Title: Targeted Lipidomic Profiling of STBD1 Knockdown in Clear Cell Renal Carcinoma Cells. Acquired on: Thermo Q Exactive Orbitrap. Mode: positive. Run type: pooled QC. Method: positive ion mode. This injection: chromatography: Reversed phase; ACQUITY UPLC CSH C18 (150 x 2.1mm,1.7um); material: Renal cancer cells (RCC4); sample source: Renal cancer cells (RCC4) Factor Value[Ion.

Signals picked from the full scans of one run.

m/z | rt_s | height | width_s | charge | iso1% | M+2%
215.1278 | 654 | 4.2e4 | 40 | - | - | -
808.6198 | 654 | 4.2e4 | 14 | - | - | -
756.5514 | 654 | 4.0e4 | 21 | - | - | -
269.2474 | 654 | 3.8e4 | 40 | - | - | -
228.2322 | 654 | 3.8e4 | 35 | - | - | -
912.6473 | 654 | 3.8e4 | 19 | - | - | -
1514.1148 | 656 | 8.8e5 | 6 | 1 | 104 | 49
790.5328 | 656 | 7.5e5 | 13 | 1 | 45 | 10
776.6176 | 656 | 5.6e5 | 9 | 1 | 57 | -
787.6706 | 656 | 4.5e5 | 8 | - | - | -
1536.0977 | 656 | 3.3e5 | 8 | 1 | 113 | 65
847.6899 | 656 | 3.2e5 | 8 | 1 | 33 | -
794.5675 | 656 | 3.1e5 | 14 | 1 | 50 | -
824.6533 | 656 | 3.0e5 | 11 | 1 | 78 | -
677.6922 | 656 | 2.6e5 | 6 | 1 | 43 | -
1518.1471 | 656 | 2.5e5 | 6 | 1 | 85 | -
786.6381 | 656 | 2.1e5 | 13 | 1 | 37 | -
784.5273 | 656 | 2.0e5 | 8 | 1 | 55 | -
614.5491 | 656 | 2.0e5 | 6 | 1 | 35 | -
1540.1303 | 656 | 1.6e5 | 5 | 1 | 81 | 58
822.6357 | 656 | 1.5e5 | 11 | 1 | 47 | -
592.5665 | 656 | 1.4e5 | 9 | - | - | -
631.5660 | 656 | 1.3e5 | 8 | - | - | -
665.5111 | 656 | 1.2e5 | 6 | - | - | -
1500.1357 | 656 | 1.2e5 | 6 | - | - | -
369.3517 | 656 | 1.2e5 | 8 | - | - | -
764.7746 | 656 | 8.7e4 | 35 | 1 | 39 | -
1562.1111 | 656 | 8.3e4 | 9 | 1 | 85 | -
366.1394 | 656 | 7.9e4 | 8 | - | - | -
707.7980 | 656 | 7.4e4 | 8 | - | - | -
852.5050 | 656 | 7.3e4 | 11 | - | - | -
283.1903 | 656 | 6.5e4 | 42 | - | - | -
763.7774 | 656 | 6.2e4 | 30 | - | - | -
868.6199 | 656 | 6.2e4 | 9 | - | - | -
569.9648 | 656 | 6.2e4 | 11 | - | - | -
830.5227 | 656 | 6.0e4 | 11 | - | - | -
752.6077 | 656 | 3.6e4 | 8 | - | - | -
716.5596 | 657 | 7.7e5 | 9 | 1 | 44 | -
761.6542 | 657 | 4.5e5 | 6 | 1 | 46 | -
980.7017 | 657 | 3.5e5 | 6 | 1 | 61 | -
